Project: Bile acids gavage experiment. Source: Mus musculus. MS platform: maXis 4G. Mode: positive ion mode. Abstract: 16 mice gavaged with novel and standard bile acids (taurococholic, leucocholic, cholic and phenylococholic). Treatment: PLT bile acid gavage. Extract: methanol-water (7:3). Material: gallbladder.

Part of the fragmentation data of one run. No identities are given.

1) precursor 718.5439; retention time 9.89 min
mz:101.0767 ab:41
mz:135.0043 ab:93
mz:159.1343 ab:43
mz:183.9991 ab:44
mz:184.0742 ab:999
mz:185.0804 ab:66
mz:191.1285 ab:43
mz:192.0748 ab:53
mz:199.0568 ab:41
mz:215.1463 ab:43
mz:230.1482 ab:53
mz:235.1394 ab:48
mz:337.2023 ab:41
mz:350.2038 ab:62
mz:351.2135 ab:131
mz:353.2317 ab:74
mz:471.3730 ab:41
mz:649.4043 ab:41

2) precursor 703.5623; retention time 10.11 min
mz:97.0667 ab:31
mz:123.0393 ab:55
mz:149.1393 ab:31
mz:158.9594 ab:42
mz:184.0741 ab:999
mz:185.0793 ab:43
mz:211.0979 ab:37
mz:226.9506 ab:175
mz:258.1059 ab:31
mz:266.2702 ab:41
mz:293.1631 ab:31
mz:313.2691 ab:92
mz:319.2286 ab:33
mz:339.2852 ab:365
mz:340.2929 ab:72
mz:341.2898 ab:35
mz:490.3777 ab:33
mz:561.5305 ab:39

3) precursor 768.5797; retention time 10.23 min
mz:138.9795 ab:42
mz:146.9830 ab:63
mz:158.9647 ab:56
mz:159.1411 ab:54
mz:162.0508 ab:44
mz:164.0096 ab:210
mz:184.0736 ab:999
mz:185.0788 ab:121
mz:189.1478 ab:54
mz:195.0140 ab:61
mz:213.1086 ab:53
mz:226.9489 ab:105
mz:267.1219 ab:43
mz:294.9319 ab:60
mz:314.9989 ab:45
mz:362.9272 ab:44
mz:625.4956 ab:58
mz:629.5501 ab:58

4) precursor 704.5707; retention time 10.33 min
mz:93.0799 ab:72
mz:97.0991 ab:136
mz:139.0552 ab:58
mz:158.9650 ab:133
mz:184.0748 ab:999
mz:200.9515 ab:81
mz:221.1142 ab:87
mz:226.9536 ab:342
mz:230.1567 ab:59
mz:239.2429 ab:52
mz:270.9855 ab:67
mz:305.1070 ab:52
mz:313.2820 ab:72
mz:339.2888 ab:330
mz:340.2931 ab:107
mz:347.2144 ab:52
mz:361.0803 ab:80
mz:362.9384 ab:83

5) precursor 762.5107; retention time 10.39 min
mz:117.0987 ab:71
mz:135.0045 ab:58
mz:143.0056 ab:57
mz:164.0084 ab:218
mz:184.0747 ab:999
mz:201.1286 ab:54
mz:213.1264 ab:57
mz:218.9199 ab:71
mz:226.9516 ab:227
mz:253.1055 ab:69
mz:295.1562 ab:59
mz:312.9986 ab:61
mz:337.2677 ab:57
mz:351.1806 ab:62
mz:352.8918 ab:71
mz:397.1983 ab:87
mz:621.5093 ab:85
mz:720.4824 ab:67

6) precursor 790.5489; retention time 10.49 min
mz:101.0633 ab:76
mz:135.0055 ab:80
mz:135.1202 ab:73
mz:146.9859 ab:84
mz:158.9641 ab:103
mz:177.1112 ab:90
mz:184.0728 ab:999
mz:237.1093 ab:90
mz:270.9769 ab:106
mz:315.0005 ab:70
mz:423.2010 ab:86
mz:450.9870 ab:68
mz:517.4683 ab:68
mz:649.5153 ab:121
mz:722.5531 ab:306
mz:723.5555 ab:159
mz:786.6032 ab:68
mz:790.5604 ab:105

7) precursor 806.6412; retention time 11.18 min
mz:134.9968 ab:109
mz:146.9830 ab:176
mz:181.0777 ab:61
mz:184.0719 ab:999
mz:193.0757 ab:65
mz:203.0565 ab:64
mz:221.0867 ab:67
mz:226.9220 ab:61
mz:226.9480 ab:105
mz:267.1143 ab:85
mz:270.9749 ab:108
mz:311.1412 ab:62
mz:328.2235 ab:64
mz:342.0487 ab:66
mz:495.2580 ab:59
mz:532.9946 ab:68
mz:621.4910 ab:74
mz:806.6362 ab:260

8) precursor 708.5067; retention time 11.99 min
mz:349.2731 ab:31
mz:439.3498 ab:50
mz:440.3520 ab:30
mz:495.4258 ab:583
mz:496.4298 ab:192
mz:497.4341 ab:35
mz:551.5065 ab:999
mz:552.5085 ab:385
mz:553.5032 ab:90
mz:607.5895 ab:834
mz:608.5081 ab:31
mz:608.5894 ab:413
mz:609.5880 ab:73
mz:663.6665 ab:777
mz:664.6717 ab:302
mz:665.6706 ab:173

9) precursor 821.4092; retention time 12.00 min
mz:147.0289 ab:53
mz:159.0119 ab:82
mz:205.1940 ab:56
mz:216.9904 ab:50
mz:218.0036 ab:50
mz:220.1817 ab:48
mz:227.0333 ab:46
mz:253.0581 ab:42
mz:253.2368 ab:55
mz:294.2139 ab:46
mz:331.2227 ab:46
mz:351.2779 ab:48
mz:359.2820 ab:44
mz:517.5639 ab:46
mz:685.6555 ab:999
mz:686.6684 ab:343
mz:687.6693 ab:107
mz:756.8019 ab:55

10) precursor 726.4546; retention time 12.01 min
mz:685.6564 ab:999
mz:686.6597 ab:461
mz:687.6627 ab:108

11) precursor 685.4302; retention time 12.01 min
mz:685.6570 ab:999

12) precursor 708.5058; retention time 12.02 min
mz:439.3468 ab:78
mz:495.4255 ab:674
mz:496.4351 ab:135
mz:497.4319 ab:39
mz:551.5060 ab:865
mz:552.5092 ab:321
mz:553.5081 ab:101
mz:607.5892 ab:999
mz:608.5939 ab:505
mz:609.5958 ab:119
mz:663.6683 ab:815
mz:664.6733 ab:446
mz:665.6748 ab:87

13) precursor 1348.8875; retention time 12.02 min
mz:295.2432 ab:36
mz:685.5211 ab:36
mz:685.6564 ab:999
mz:686.6587 ab:604
mz:687.6697 ab:164
mz:688.6779 ab:41

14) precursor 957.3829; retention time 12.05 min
mz:91.0134 ab:42
mz:159.0168 ab:44
mz:179.1248 ab:41
mz:226.9958 ab:45
mz:227.0265 ab:569
mz:228.0358 ab:31
mz:292.2716 ab:40
mz:292.3286 ab:33
mz:293.2325 ab:288
mz:294.2733 ab:46
mz:295.0331 ab:59
mz:295.2473 ab:999
mz:296.2121 ab:32
mz:296.2498 ab:68
mz:297.2370 ab:32
mz:297.2630 ab:52
mz:685.6597 ab:41
mz:686.6481 ab:42

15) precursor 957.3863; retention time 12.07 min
mz:167.1878 ab:62
mz:227.0216 ab:440
mz:237.1844 ab:123
mz:277.2249 ab:70
mz:291.2078 ab:216
mz:292.2441 ab:119
mz:293.2222 ab:276
mz:293.2551 ab:241
mz:294.2241 ab:62
mz:294.2549 ab:122
mz:295.2370 ab:999
mz:296.2432 ab:184
mz:297.2221 ab:101
mz:299.2315 ab:64
mz:685.6274 ab:72
mz:686.6429 ab:76
mz:756.7890 ab:62
mz:819.8900 ab:68

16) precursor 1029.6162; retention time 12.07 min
mz:137.0984 ab:111
mz:227.0189 ab:597
mz:253.1862 ab:85
mz:293.2220 ab:69
mz:363.2408 ab:102
mz:363.2858 ab:96
mz:365.2358 ab:202
mz:365.2652 ab:205
mz:365.2956 ab:350
mz:365.3356 ab:91
mz:365.3788 ab:69
mz:366.2588 ab:133
mz:366.3364 ab:91
mz:367.2782 ab:999
mz:368.2827 ab:96
mz:369.2936 ab:411
mz:370.3072 ab:163
mz:371.2968 ab:70

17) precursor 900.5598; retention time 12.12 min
mz:219.0927 ab:54
mz:221.1735 ab:66
mz:226.9882 ab:999
mz:227.9881 ab:56
mz:228.9984 ab:80
mz:241.1515 ab:72
mz:255.1308 ab:62
mz:299.1657 ab:54
mz:362.2698 ab:64
mz:362.9818 ab:173
mz:385.2463 ab:62
mz:447.3348 ab:65
mz:559.5977 ab:95
mz:773.6545 ab:90
mz:832.7090 ab:147
mz:833.7103 ab:56
mz:897.9573 ab:56
mz:898.9300 ab:57

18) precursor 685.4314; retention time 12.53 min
mz:91.0088 ab:146
mz:139.1168 ab:158
mz:154.1105 ab:171
mz:215.0639 ab:192
mz:227.0235 ab:205
mz:237.1702 ab:229
mz:253.2080 ab:158
mz:255.2130 ab:244
mz:307.2580 ab:146
mz:311.1093 ab:188
mz:315.2752 ab:236
mz:323.1191 ab:183
mz:351.2944 ab:183
mz:397.2991 ab:156
mz:436.0467 ab:188
mz:615.6468 ab:197
mz:615.6989 ab:999
mz:616.7008 ab:582

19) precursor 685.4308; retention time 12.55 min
mz:135.0482 ab:177
mz:159.0265 ab:174
mz:176.1331 ab:213
mz:198.1427 ab:188
mz:210.1529 ab:180
mz:210.2147 ab:199
mz:223.1646 ab:284
mz:227.0292 ab:345
mz:231.0682 ab:236
mz:235.2093 ab:182
mz:237.1820 ab:216
mz:281.2303 ab:216
mz:291.2513 ab:227
mz:341.2601 ab:171
mz:349.3125 ab:194
mz:539.4917 ab:180
mz:615.7029 ab:999
mz:616.7541 ab:199

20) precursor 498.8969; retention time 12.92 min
mz:92.0136 ab:53
mz:121.1054 ab:55
mz:123.0884 ab:59
mz:125.0687 ab:59
mz:159.0168 ab:466
mz:179.1615 ab:58
mz:181.1422 ab:87
mz:193.1813 ab:76
mz:195.1627 ab:110
mz:197.1370 ab:68
mz:227.0240 ab:999
mz:235.2031 ab:63
mz:249.2150 ab:84
mz:253.1889 ab:124
mz:298.1314 ab:112
mz:309.2261 ab:121
mz:311.2495 ab:102
mz:367.3235 ab:57

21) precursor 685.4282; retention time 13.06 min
mz:135.0532 ab:655
mz:159.0184 ab:999
mz:164.1297 ab:454
mz:195.1231 ab:376
mz:210.1301 ab:454
mz:221.1901 ab:519
mz:235.1327 ab:473
mz:253.2272 ab:532
mz:267.2027 ab:875
mz:323.2461 ab:448
mz:341.3006 ab:480
mz:345.2565 ab:396
mz:350.0009 ab:428
mz:372.2243 ab:422
mz:418.2082 ab:434
mz:423.3731 ab:434
mz:611.7688 ab:383
mz:683.8428 ab:389

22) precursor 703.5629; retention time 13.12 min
mz:165.0948 ab:46
mz:181.0846 ab:53
mz:184.0738 ab:999
mz:185.0685 ab:73
mz:207.1026 ab:50
mz:226.9493 ab:198
mz:279.2679 ab:36
mz:294.9337 ab:37
mz:313.2820 ab:40
mz:333.1985 ab:60
mz:335.2141 ab:212
mz:336.2084 ab:41
mz:339.1615 ab:36
mz:339.2832 ab:260
mz:340.2888 ab:47
mz:364.2563 ab:59
mz:701.5051 ab:46
mz:703.5587 ab:177

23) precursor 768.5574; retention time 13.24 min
mz:105.0773 ab:59
mz:120.9725 ab:82
mz:146.9817 ab:132
mz:158.9667 ab:40
mz:164.0063 ab:52
mz:184.0730 ab:999
mz:195.0011 ab:52
mz:200.9555 ab:54
mz:204.0906 ab:41
mz:226.9496 ab:207
mz:232.9130 ab:58
mz:267.2659 ab:46
mz:339.2870 ab:90
mz:362.9305 ab:57
mz:625.5128 ab:127
mz:626.5173 ab:59
mz:627.5281 ab:95
mz:628.5246 ab:45

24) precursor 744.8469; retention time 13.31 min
mz:146.9818 ab:129
mz:158.9691 ab:202
mz:164.0834 ab:109
mz:184.0757 ab:293
mz:200.9539 ab:999
mz:201.9533 ab:88
mz:226.9509 ab:453
mz:270.9810 ab:61
mz:336.9234 ab:524
mz:337.9251 ab:65
mz:378.9131 ab:104
mz:404.9179 ab:232
mz:405.9133 ab:102
mz:470.1661 ab:67
mz:472.8980 ab:192
mz:540.8881 ab:99
mz:603.5163 ab:78
mz:666.4836 ab:81

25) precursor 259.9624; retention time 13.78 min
mz:138.9613 ab:60
mz:141.0031 ab:77
mz:145.9126 ab:54
mz:170.9419 ab:78
mz:186.9345 ab:73
mz:198.9270 ab:125
mz:200.9273 ab:262
mz:201.8711 ab:63
mz:202.9294 ab:93
mz:203.9337 ab:132
mz:218.9344 ab:100
mz:234.9553 ab:93
mz:236.9498 ab:360
mz:238.9471 ab:131
mz:248.9410 ab:60
mz:252.9495 ab:191
mz:254.9575 ab:999
mz:255.9581 ab:150

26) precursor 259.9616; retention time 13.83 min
mz:130.9323 ab:72
mz:180.9267 ab:90
mz:182.9109 ab:82
mz:184.9439 ab:81
mz:188.9823 ab:71
mz:200.9272 ab:451
mz:207.9341 ab:98
mz:214.9290 ab:82
mz:218.9384 ab:191
mz:234.9497 ab:401
mz:236.9439 ab:362
mz:237.9503 ab:89
mz:238.9455 ab:165
mz:240.7930 ab:77
mz:252.9475 ab:373
mz:253.9508 ab:134
mz:254.9564 ab:999
mz:255.9556 ab:237
